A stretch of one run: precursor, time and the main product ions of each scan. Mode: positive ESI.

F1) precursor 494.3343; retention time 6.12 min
VS (above 60% of base peak):
184.0737
S (25-60%):
104.1074
M (5-25%):
86.0976	95.0856	125.0001	149.1345	185.0773	201.1622	215.1808
W (below 5%):
81.0721	83.0853	98.9825	105.1098	107.0887	109.0985	119.0861	133.1006	135.1176	136.0417	147.1185	155.0536	173.1313	175.1498	191.1417	218.0835	220.9321	232.1003	232.9281	236.0961	243.2134	312.2575	321.2593	339.2672	340.2745	476.3179	492.3202

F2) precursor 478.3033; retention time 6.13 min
VS (above 60% of base peak):
306.2796
S (25-60%):
307.2841
M (5-25%):
69.0720	119.0849	308.2839	337.2746
W (below 5%):
184.0684	208.1801	233.1573	241.1327	306.2312	475.2914

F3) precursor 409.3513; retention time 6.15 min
VS (above 60% of base peak):
84.0808
S (25-60%):
130.0861
M (5-25%):
95.0856	147.1143
W (below 5%):
107.0857	112.0786	121.1007	129.1018	135.1169	154.9494	161.1326	346.3071

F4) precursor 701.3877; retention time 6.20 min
VS (above 60% of base peak):
539.3157	644.0052
S (25-60%):
569.7043	687.3851

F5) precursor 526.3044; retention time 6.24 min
VS (above 60% of base peak):
481.2336
M (5-25%):
95.0884	120.9655	142.0238	145.1012	145.9993	175.1470	195.0040	354.2798	385.2751	401.2672	435.1854	463.2230	482.2417	524.2732
W (below 5%):
69.0700	117.0680	124.9374	129.0580	159.1139	169.1022	171.1158	175.1118	177.1307	262.9234	337.2228	361.2767	456.4755	490.2959

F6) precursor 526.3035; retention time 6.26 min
VS (above 60% of base peak):
481.2349
M (5-25%):
120.9669	121.1000	131.0845	173.1336	195.0030	355.2788	361.2725	383.2552	385.2704	386.2816	463.2247	464.2261	482.2356	524.2737
W (below 5%):
67.0542	91.0537	93.0703	107.0871	119.0875	123.1190	135.1143	136.1247	146.1065	147.1158	171.1165	176.9901	184.0754	187.1467	195.1143	231.0315	362.2717	401.2737	459.3419	483.2408	526.2971

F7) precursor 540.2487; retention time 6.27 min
VS (above 60% of base peak):
483.2486
S (25-60%):
104.1068	184.0756
M (5-25%):
86.0975	146.9829	337.2732	479.1826	484.2504	497.1974
W (below 5%):
95.0824	125.0024	135.1191	329.1532	359.2524	480.2080	482.8444	502.3275	526.3411

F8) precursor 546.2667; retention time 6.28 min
VS (above 60% of base peak):
184.0740
M (5-25%):
86.0962	104.1069	484.2485	485.2009	526.3263	544.3365
W (below 5%):
93.0669	105.1087	124.9385	125.0000	146.9805	151.1122	166.0629	185.0779	199.0312	214.9175	258.1090	318.9287	337.2772	338.2741	455.1951	455.6908	483.2477	485.2589	486.2542	488.2210	497.5433	505.2291	506.2318	527.3186	543.3261

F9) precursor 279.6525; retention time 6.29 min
VS (above 60% of base peak):
184.0724
S (25-60%):
86.0963	104.1065	112.9914	162.9462
M (5-25%):
67.0531	81.0694	95.0866	118.9185	124.9993	131.0026	134.9961	136.9302	149.0129	159.0456	163.0118	180.9644	185.0793	190.9634	192.9599	198.9645	207.8723	210.9675	211.9706	228.9793	246.9839	255.0034

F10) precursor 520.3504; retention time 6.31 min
VS (above 60% of base peak):
184.0739
S (25-60%):
104.1069
M (5-25%):
86.0962	125.0004
W (below 5%):
105.1099	148.0034	166.0677	185.0762	258.1118	337.2717	338.2757	502.3290

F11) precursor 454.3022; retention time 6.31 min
VS (above 60% of base peak):
313.2735
S (25-60%):
314.2775
M (5-25%):
71.0856	81.0699	85.0999	95.0862	109.1033	239.2386	257.2504	282.2798	283.2827
W (below 5%):
82.0727	83.0854	99.1173	103.0743	123.1184	137.1293	151.1483	165.0894	275.2563	281.2700

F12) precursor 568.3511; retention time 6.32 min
VS (above 60% of base peak):
104.1073	184.0735	507.2484
S (25-60%):
313.2723
M (5-25%):
86.0966	105.1098	119.0863	124.9996	146.9825	149.1307	185.0757	327.2766	449.1901	508.2552	509.2499	566.3145
W (below 5%):
155.0108	353.9864	551.3333

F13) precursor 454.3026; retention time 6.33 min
VS (above 60% of base peak):
313.2753
S (25-60%):
282.2816	314.2773
M (5-25%):
71.0863	85.1013	95.0842	97.1017	109.1019	257.2451	311.2605
W (below 5%):
57.0686	79.0549	81.0692	83.0862	89.0598	115.0787	202.1967	204.8851	275.2665	283.2863

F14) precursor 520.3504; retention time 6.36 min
VS (above 60% of base peak):
146.9818	184.0736	313.2736
S (25-60%):
459.2504
M (5-25%):
86.0963	104.1078	105.1098	114.0549	123.1176	124.9993	185.0796	314.2818	460.2508	502.3275	518.3186
W (below 5%):
67.0550	95.0861	109.1001	137.1331	173.0196	239.2411	315.2795	409.3494	435.2430

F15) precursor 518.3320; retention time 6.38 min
VS (above 60% of base peak):
146.9821	184.0732	313.2735
S (25-60%):
459.2495
M (5-25%):
86.0967	104.1062	314.2780	460.2556
W (below 5%):
71.0693	81.0687	85.0994	95.0883	123.1185	154.1283	223.0899	239.2384	252.0657	258.2521	275.2487	306.2732	415.0019	415.2133	441.0809

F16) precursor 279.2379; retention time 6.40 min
VS (above 60% of base peak):
81.0700	95.0856
S (25-60%):
67.0541	79.0542	109.1007
M (5-25%):
65.0385	68.0571	82.0736	84.9579	91.0543	93.0692	96.0888	105.0710	107.0846	121.1015	123.1152
W (below 5%):
69.0703	105.0471	108.0881	110.1051	117.0702	119.0879	131.0861	133.1001	135.1165	136.9289	146.1086	147.1152

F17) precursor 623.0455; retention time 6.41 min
VS (above 60% of base peak):
540.0081
S (25-60%):
477.9890
M (5-25%):
289.9469	331.9538	351.9584	393.9717	413.9816	415.9684	455.9892	457.9776	475.9958	541.0101	558.0182
W (below 5%):
391.9767

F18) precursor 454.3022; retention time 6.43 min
VS (above 60% of base peak):
313.2742
M (5-25%):
85.1016	98.9845	155.0103	282.2783	283.2825	314.2779
W (below 5%):
71.0854	81.0697	83.0858	95.0862	97.1030	109.1014	123.1174	137.1338	173.0222	239.2377	257.2477	315.2833

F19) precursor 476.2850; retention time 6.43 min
VS (above 60% of base peak):
313.2740	433.2336
M (5-25%):
71.0873	120.9668	145.9959	195.0027	308.9446	314.2767	415.2194	434.2351	476.2810
W (below 5%):
85.0955	134.9911	154.9453	165.0903	176.9901	192.9566	214.0027	239.2336	257.2483	270.9321	314.9430	335.2540	353.2728	354.2763	416.2281	429.2131	435.2344	449.1949	467.2027

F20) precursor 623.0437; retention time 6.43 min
VS (above 60% of base peak):
540.0049
S (25-60%):
475.9929	477.9900	558.0174
M (5-25%):
289.9432	329.9600	331.9543	351.9619	393.9714	413.9732	415.9733	455.9903	478.9890	541.0128
W (below 5%):
333.9498	353.9553	373.9702	457.9771	559.0224

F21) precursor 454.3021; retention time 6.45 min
VS (above 60% of base peak):
313.2740
S (25-60%):
282.2783	314.2776
M (5-25%):
71.0868	98.9845	155.0112	239.2370
W (below 5%):
57.0683	67.0555	69.0677	81.0685	83.0862	85.1007	86.1040	95.0847	97.0638	97.0997	103.0749	109.1004	123.1178	137.1321	142.0275	164.9115	173.0204	198.0505	216.0645	232.0311	257.2495	275.2635	282.2197	283.2813	313.2225	314.2248	315.2807	383.0662

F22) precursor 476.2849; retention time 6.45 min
VS (above 60% of base peak):
433.2328
S (25-60%):
308.2956	313.2735
M (5-25%):
120.9666	145.9974	176.9956	195.0035	415.2198	434.2360	476.2789
W (below 5%):
95.0854	109.1013	154.9429	219.1359	314.2708	353.2731	413.1567	416.2294	435.2316

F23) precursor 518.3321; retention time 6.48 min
VS (above 60% of base peak):
459.2478
S (25-60%):
104.1070	460.2507
M (5-25%):
86.0969	146.9814	313.2740	314.2780
W (below 5%):
95.0865	105.1099	109.1014	162.9466	164.9942	176.9924	180.9578	181.0241	184.0734	198.9689	240.1017	315.2782	415.2232	437.1951	449.1975	461.2527	478.2594	478.3289

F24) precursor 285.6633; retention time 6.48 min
VS (above 60% of base peak):
184.0732
S (25-60%):
104.1071	112.9909	118.9202	136.9308
M (5-25%):
86.0969	125.0015	131.0029	149.0139	154.9445	158.0411	162.9477	167.0444	172.9514	180.9591	185.0815	190.9668	192.9568	198.9681	208.0048	210.9675	216.9762	228.9789	230.9917	236.9846	240.0972	243.1323	246.9911	254.9929	268.3010

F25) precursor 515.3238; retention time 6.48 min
VS (above 60% of base peak):
104.1070	459.2492
M (5-25%):
146.9814	313.2754	460.2523	478.3304	485.7763
W (below 5%):
86.0964	105.1102	184.0736	314.2806	359.1864	461.2576	478.2603	479.3323	486.2800	486.7813	496.3450

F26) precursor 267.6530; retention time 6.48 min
VS (above 60% of base peak):
104.1073	184.0734
S (25-60%):
112.9911	136.9313
M (5-25%):
86.0968	118.9223	125.0003	131.0018	139.0313	154.9415	162.9472	166.0637	172.9530	180.9558	185.0755	192.9554	198.9693	210.9673	216.9803	228.9786
W (below 5%):
81.0712	87.0985	133.1582	135.9260	149.0084	151.9200	163.0201	184.9470	190.9611	226.0276	240.0290	240.1001	244.0273	258.0414

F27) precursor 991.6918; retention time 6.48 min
VS (above 60% of base peak):
496.3406
M (5-25%):
104.1079	497.3447	518.3204
W (below 5%):
184.0727	459.2498	478.3286	498.3499	499.3496	519.3340	599.4390	600.4398

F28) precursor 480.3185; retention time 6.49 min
VS (above 60% of base peak):
308.2946
S (25-60%):
339.2888
M (5-25%):
67.0557	95.0853	163.1503	184.0744	309.2992	310.3044	340.2917
W (below 5%):
83.0826	104.1083	109.1007	123.1149	235.1310	434.2428

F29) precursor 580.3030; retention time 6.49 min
VS (above 60% of base peak):
104.1075
S (25-60%):
478.2616	534.2882
M (5-25%):
69.0700	86.0960	155.0146	162.9453	184.0724	192.9626	198.9674	216.9803	236.9835	240.0979	254.9944	313.2009	331.2074	339.2879	345.1123	366.8911	431.1856	431.6823	431.7241	432.1880	437.1985	449.1996	459.2459	460.2565	467.2069	475.2090	482.7333	483.2404	493.2281	496.2824	518.3193	535.2818	580.2950

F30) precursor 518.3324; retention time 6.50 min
VS (above 60% of base peak):
459.2481
S (25-60%):
104.1069
M (5-25%):
86.0967	146.9816	313.2737	460.2507
W (below 5%):
105.1096	109.1037	125.0005	164.9929	180.9548	184.0740	198.9675	240.1015	314.2775	415.2213	449.1925	461.2545	478.3278	479.3370

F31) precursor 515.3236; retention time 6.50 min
VS (above 60% of base peak):
104.1071	459.2490
M (5-25%):
86.0965	146.9820	313.2758	460.2528	478.3292	485.7772
W (below 5%):
105.1100	240.0964	314.2775	415.2214	449.1942	476.7801	478.2587	479.3299	486.2708	486.7762	499.2142

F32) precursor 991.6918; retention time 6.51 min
VS (above 60% of base peak):
496.3398
S (25-60%):
497.3429
M (5-25%):
104.1080	518.3265	519.3218
W (below 5%):
105.1099	184.0716	478.3353	498.3414	599.4394	839.0236

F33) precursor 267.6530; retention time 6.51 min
VS (above 60% of base peak):
104.1068	184.0728
S (25-60%):
86.0962	112.9914	162.9473	180.9572	192.9572	198.9672	216.9796
M (5-25%):
57.0731	82.9812	95.0866	118.9203	124.9990	131.0009	136.9319	139.0329	147.9010	149.0115	154.9419	158.0368	163.0180	164.0337	166.0573	172.9539	181.0255	185.0762	190.9590	210.9676	228.9793	232.9752	236.9826	254.9919	258.0413
W (below 5%):
186.2220	240.0974

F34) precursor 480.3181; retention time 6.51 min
VS (above 60% of base peak):
308.2964
S (25-60%):
339.2899
M (5-25%):
83.0862	95.0854	98.0634	125.0938	135.1171	153.1269	184.0712	189.0956	259.9264	309.2980	340.2903	478.3299

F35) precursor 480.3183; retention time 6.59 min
VS (above 60% of base peak):
339.2888
S (25-60%):
340.2939
M (5-25%):
69.0700	83.0855	97.1012	98.9832	109.1005	121.1012	308.2951	309.3031
W (below 5%):
67.0550	81.0696	84.0884	93.0706	95.0864	111.0798	123.1199	124.0178	135.1160	149.1307	151.1478	153.1261	155.0101	163.1463	167.9754	173.0273	177.1604	248.2391	263.2426	265.1050	265.2541	310.3094	341.2936	421.2055	439.2181	475.2050

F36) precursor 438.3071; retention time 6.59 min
VS (above 60% of base peak):
266.2844
S (25-60%):
267.2879	284.2940
M (5-25%):
155.0128	364.2598
W (below 5%):
82.0654	83.0854	84.0817	95.0875	98.9855	142.0275	157.0134	169.9848	198.0532	268.2895	285.3000	365.2675	420.2906

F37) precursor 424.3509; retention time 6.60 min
VS (above 60% of base peak):
85.0285
M (5-25%):
69.0696	81.0714	86.0329	93.0693	95.0839	97.1015	109.1048	121.1049	144.1029	161.1352
W (below 5%):
272.9716	335.8707

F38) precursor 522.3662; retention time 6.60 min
VS (above 60% of base peak):
184.0729
M (5-25%):
86.0957	125.0019	167.9812	185.0791	339.2880	433.2122	451.2140	463.2208	476.2398
W (below 5%):
104.1071	194.0845	204.0311	340.2924	415.1930	452.2194	464.2254	475.2173	481.2336

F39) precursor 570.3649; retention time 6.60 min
VS (above 60% of base peak):
184.0738
S (25-60%):
104.1075
M (5-25%):
125.0022	185.0755
W (below 5%):
146.9794	258.1126	387.2911	478.3336

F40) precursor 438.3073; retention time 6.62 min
VS (above 60% of base peak):
266.2846
S (25-60%):
284.2953
M (5-25%):
84.0803	98.9851	155.0119	267.2862	285.2994	438.3023
W (below 5%):
69.0712	81.0705	83.0869	97.1012	98.0971	136.0170	139.0114	142.0289	147.1174	212.9923	238.2549	268.2923	364.2622	365.2694	381.1719

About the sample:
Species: Homo sapiens
Instrument: maXis
Preparation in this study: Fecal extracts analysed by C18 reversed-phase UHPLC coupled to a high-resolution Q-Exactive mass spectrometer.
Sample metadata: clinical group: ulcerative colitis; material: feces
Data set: IBD Severity Part 2 Human Samples
